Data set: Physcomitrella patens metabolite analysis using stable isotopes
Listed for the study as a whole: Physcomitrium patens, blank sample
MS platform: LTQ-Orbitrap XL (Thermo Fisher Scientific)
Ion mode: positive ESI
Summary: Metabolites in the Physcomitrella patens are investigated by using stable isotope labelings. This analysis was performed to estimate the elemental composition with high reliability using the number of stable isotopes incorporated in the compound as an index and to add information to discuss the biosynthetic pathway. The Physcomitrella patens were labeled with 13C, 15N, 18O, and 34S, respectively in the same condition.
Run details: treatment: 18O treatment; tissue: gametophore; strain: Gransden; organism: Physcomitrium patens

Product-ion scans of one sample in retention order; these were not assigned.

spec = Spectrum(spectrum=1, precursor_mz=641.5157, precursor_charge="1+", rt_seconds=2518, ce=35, mz_array=[285.205, 287.237, 337.268, 339.408, 503.431, 515.476, 529.460, 531.465, 543.443, 549.475, 557.513, 567.510, 605.493, 623.498], intensity_array=[5, 10, 13, 6, 5, 4, 5, 11, 7, 50, 8, 13, 6, 100])

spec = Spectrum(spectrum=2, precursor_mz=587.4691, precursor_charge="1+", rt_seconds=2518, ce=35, mz_array=[337.322, 339.411, 449.261, 461.467, 475.468, 477.453, 489.463, 495.488, 503.503, 513.489, 517.415, 531.576, 551.484, 569.385], intensity_array=[5, 4, 4, 4, 7, 12, 12, 30, 12, 14, 7, 6, 5, 100])

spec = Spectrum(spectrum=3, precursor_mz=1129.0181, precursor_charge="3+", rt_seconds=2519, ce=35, mz_array=[753.749, 796.916, 797.592, 825.722, 875.019, 931.591, 988.280, 1023.687, 1080.427, 1337.286, 1408.448, 1734.058, 1790.129, 1791.055], intensity_array=[71, 83, 64, 100, 32, 38, 72, 71, 61, 40, 39, 50, 40, 32])

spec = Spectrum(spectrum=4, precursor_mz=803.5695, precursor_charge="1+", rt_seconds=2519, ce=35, mz_array=[395.381, 623.504, 641.470, 662.538, 680.778, 683.582, 705.594, 707.276, 725.412, 749.425, 760.197, 766.966, 767.643, 785.362], intensity_array=[6, 12, 95, 22, 9, 7, 6, 7, 15, 23, 18, 8, 8, 100])

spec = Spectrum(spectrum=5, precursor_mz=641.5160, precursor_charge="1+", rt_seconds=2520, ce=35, mz_array=[285.322, 287.304, 337.275, 339.359, 503.329, 515.398, 529.373, 531.526, 543.498, 549.405, 557.424, 567.538, 605.582, 623.511], intensity_array=[5, 11, 12, 6, 4, 4, 5, 12, 4, 39, 8, 10, 5, 100])

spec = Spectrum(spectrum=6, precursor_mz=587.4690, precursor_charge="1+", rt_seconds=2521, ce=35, mz_array=[337.292, 447.420, 461.345, 463.391, 475.356, 477.524, 489.534, 495.355, 503.490, 513.530, 517.487, 531.381, 551.346, 569.435], intensity_array=[5, 4, 4, 4, 9, 12, 13, 35, 11, 12, 5, 4, 4, 100])

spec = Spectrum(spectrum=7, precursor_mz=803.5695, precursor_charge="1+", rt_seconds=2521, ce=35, mz_array=[475.520, 481.280, 623.489, 641.525, 661.699, 662.672, 711.300, 724.904, 731.470, 749.064, 749.671, 760.450, 767.564, 785.194], intensity_array=[8, 7, 8, 100, 8, 17, 6, 15, 8, 12, 14, 12, 21, 70])

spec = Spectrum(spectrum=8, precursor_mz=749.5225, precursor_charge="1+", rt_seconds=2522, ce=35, mz_array=[569.444, 587.027, 587.637, 589.611, 607.238, 611.379, 621.493, 651.593, 653.461, 677.495, 695.545, 713.396, 730.417, 731.408], intensity_array=[3, 14, 43, 4, 5, 3, 3, 7, 3, 3, 5, 16, 53, 100])

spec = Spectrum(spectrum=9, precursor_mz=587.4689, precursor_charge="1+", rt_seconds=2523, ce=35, mz_array=[337.397, 339.417, 461.436, 463.428, 475.411, 477.441, 489.396, 495.366, 503.502, 513.437, 517.370, 531.589, 551.586, 569.405], intensity_array=[4, 4, 5, 4, 9, 10, 11, 39, 10, 13, 5, 6, 4, 100])

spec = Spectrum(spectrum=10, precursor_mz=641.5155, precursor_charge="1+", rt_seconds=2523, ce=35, mz_array=[269.333, 285.225, 287.307, 337.370, 339.337, 503.452, 529.440, 531.547, 543.369, 549.584, 557.454, 567.486, 605.583, 623.453], intensity_array=[4, 5, 11, 15, 5, 4, 6, 10, 6, 38, 7, 10, 5, 100])

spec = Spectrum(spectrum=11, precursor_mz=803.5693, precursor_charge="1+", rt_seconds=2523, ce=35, mz_array=[337.300, 431.298, 449.140, 451.341, 505.394, 641.515, 661.278, 662.638, 705.741, 725.716, 731.431, 749.381, 767.567, 785.464], intensity_array=[8, 7, 7, 8, 7, 100, 12, 27, 7, 12, 14, 19, 33, 86])

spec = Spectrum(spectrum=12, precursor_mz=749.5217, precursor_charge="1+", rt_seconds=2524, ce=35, mz_array=[337.375, 469.308, 585.748, 586.883, 587.536, 607.391, 639.522, 657.559, 671.309, 695.307, 712.384, 713.542, 730.598, 731.436], intensity_array=[4, 3, 4, 10, 45, 6, 4, 6, 4, 12, 5, 17, 67, 100])

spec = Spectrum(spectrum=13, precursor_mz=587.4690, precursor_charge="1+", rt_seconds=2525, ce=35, mz_array=[337.296, 475.323, 477.552, 478.342, 489.428, 494.415, 495.429, 496.551, 503.365, 513.403, 531.401, 551.366, 569.374, 570.495], intensity_array=[7, 9, 8, 6, 10, 9, 37, 13, 9, 17, 6, 6, 100, 30])

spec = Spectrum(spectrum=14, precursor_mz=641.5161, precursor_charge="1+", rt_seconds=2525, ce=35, mz_array=[285.296, 287.293, 337.348, 339.406, 359.248, 515.483, 529.449, 531.618, 543.545, 549.423, 557.464, 567.472, 605.517, 623.434], intensity_array=[5, 11, 12, 5, 4, 4, 4, 9, 5, 41, 8, 12, 6, 100])

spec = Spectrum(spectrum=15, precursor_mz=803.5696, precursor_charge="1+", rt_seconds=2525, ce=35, mz_array=[498.831, 641.469, 661.524, 662.671, 680.345, 683.392, 705.679, 725.184, 731.595, 749.598, 760.556, 767.413, 784.792, 785.552], intensity_array=[5, 100, 6, 24, 7, 9, 7, 10, 8, 15, 14, 30, 13, 69])

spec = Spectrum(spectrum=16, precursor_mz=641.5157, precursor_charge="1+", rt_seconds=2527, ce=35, mz_array=[285.290, 287.173, 337.280, 339.353, 503.450, 529.350, 531.435, 549.394, 550.482, 557.602, 567.555, 622.983, 623.588, 624.507], intensity_array=[7, 17, 25, 9, 6, 7, 9, 47, 20, 9, 11, 33, 100, 41])

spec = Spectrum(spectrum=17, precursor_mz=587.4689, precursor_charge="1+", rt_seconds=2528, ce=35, mz_array=[309.359, 335.392, 337.208, 397.327, 463.304, 475.393, 477.434, 489.503, 495.347, 503.451, 513.484, 517.394, 531.444, 569.520], intensity_array=[5, 5, 6, 5, 5, 10, 13, 13, 67, 9, 13, 5, 7, 100])

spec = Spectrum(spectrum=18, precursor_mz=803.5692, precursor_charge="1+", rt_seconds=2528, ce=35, mz_array=[337.286, 549.239, 641.025, 641.636, 661.495, 662.570, 680.529, 683.595, 725.375, 731.388, 749.636, 760.608, 767.415, 785.407], intensity_array=[8, 9, 9, 72, 9, 33, 15, 9, 16, 8, 14, 25, 31, 100])

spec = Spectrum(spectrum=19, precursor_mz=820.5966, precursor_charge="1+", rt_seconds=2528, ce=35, mz_array=[286.984, 337.290, 394.321, 504.489, 555.235, 623.859, 641.445, 678.405, 679.166, 724.643, 784.839, 785.449, 802.626, 803.366], intensity_array=[8, 52, 6, 8, 6, 8, 100, 10, 8, 7, 5, 19, 29, 10])

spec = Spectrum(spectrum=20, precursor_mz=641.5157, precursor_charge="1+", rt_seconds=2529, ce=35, mz_array=[184.154, 287.275, 288.263, 337.296, 531.470, 532.429, 549.486, 550.480, 558.567, 567.558, 568.517, 606.629, 623.661, 624.538], intensity_array=[7, 12, 8, 8, 7, 13, 23, 45, 8, 8, 8, 7, 57, 100])

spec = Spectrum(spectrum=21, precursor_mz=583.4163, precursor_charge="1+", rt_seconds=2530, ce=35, mz_array=[209.244, 221.101, 364.300, 375.121, 377.292, 385.341, 399.333, 425.291, 477.410, 491.385, 492.446, 547.368, 565.327, 566.491], intensity_array=[3, 16, 3, 4, 3, 3, 4, 12, 5, 100, 17, 4, 22, 8])

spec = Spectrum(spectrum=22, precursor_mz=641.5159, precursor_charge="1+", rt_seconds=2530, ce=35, mz_array=[269.320, 285.297, 287.298, 337.320, 339.267, 515.369, 529.486, 531.539, 543.549, 549.412, 557.465, 567.532, 605.490, 623.449], intensity_array=[5, 5, 12, 11, 6, 5, 5, 11, 4, 42, 8, 10, 6, 100])

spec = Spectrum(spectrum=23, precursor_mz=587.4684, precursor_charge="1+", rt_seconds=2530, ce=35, mz_array=[223.141, 357.364, 379.426, 403.411, 429.484, 475.489, 477.465, 481.504, 489.358, 495.355, 513.416, 531.384, 567.432, 569.397], intensity_array=[8, 3, 3, 4, 8, 3, 5, 3, 5, 100, 5, 4, 9, 55])

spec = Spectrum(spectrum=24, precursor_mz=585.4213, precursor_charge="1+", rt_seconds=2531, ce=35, mz_array=[209.131, 221.167, 223.169, 375.378, 379.302, 401.346, 427.358, 479.393, 491.563, 492.476, 493.390, 565.412, 566.416, 567.490], intensity_array=[4, 10, 9, 4, 4, 4, 10, 5, 7, 30, 100, 10, 9, 16])

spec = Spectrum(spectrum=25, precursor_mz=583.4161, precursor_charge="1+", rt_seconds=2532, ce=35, mz_array=[207.177, 209.199, 221.078, 364.356, 375.322, 377.335, 385.287, 399.384, 425.344, 477.424, 491.384, 492.433, 565.382, 566.513], intensity_array=[2, 3, 19, 3, 3, 4, 3, 4, 14, 4, 100, 21, 18, 7])

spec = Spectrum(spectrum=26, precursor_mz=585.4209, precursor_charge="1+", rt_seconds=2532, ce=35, mz_array=[221.198, 223.145, 235.125, 377.255, 379.316, 387.330, 427.473, 479.394, 491.424, 492.586, 493.423, 565.319, 566.390, 567.477], intensity_array=[10, 9, 4, 4, 4, 4, 11, 7, 4, 18, 100, 7, 5, 12])

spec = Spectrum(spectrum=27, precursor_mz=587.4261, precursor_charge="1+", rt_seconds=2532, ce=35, mz_array=[209.259, 221.200, 223.155, 366.386, 379.331, 429.405, 475.365, 477.388, 481.413, 489.520, 495.399, 566.813, 567.476, 569.443], intensity_array=[4, 4, 11, 4, 5, 10, 4, 4, 4, 5, 100, 4, 13, 36])

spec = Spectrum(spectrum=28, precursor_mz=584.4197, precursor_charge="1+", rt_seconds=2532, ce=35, mz_array=[221.112, 222.283, 375.315, 377.269, 378.280, 400.200, 425.318, 426.389, 478.352, 491.384, 492.379, 548.375, 565.420, 566.411], intensity_array=[14, 5, 3, 4, 4, 4, 5, 9, 8, 33, 100, 4, 7, 24])

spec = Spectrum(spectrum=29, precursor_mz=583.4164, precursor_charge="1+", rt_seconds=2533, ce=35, mz_array=[209.256, 247.249, 359.404, 364.213, 375.241, 377.435, 385.270, 399.331, 425.435, 477.495, 491.340, 547.443, 565.379], intensity_array=[3, 3, 2, 4, 3, 4, 4, 4, 10, 5, 100, 3, 19])

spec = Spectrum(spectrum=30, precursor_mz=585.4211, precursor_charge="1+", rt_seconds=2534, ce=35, mz_array=[209.166, 221.124, 223.239, 377.436, 387.466, 401.364, 427.433, 479.351, 491.580, 492.570, 493.332, 565.449, 566.382, 567.410], intensity_array=[3, 10, 10, 5, 4, 5, 13, 6, 4, 18, 100, 7, 5, 13])
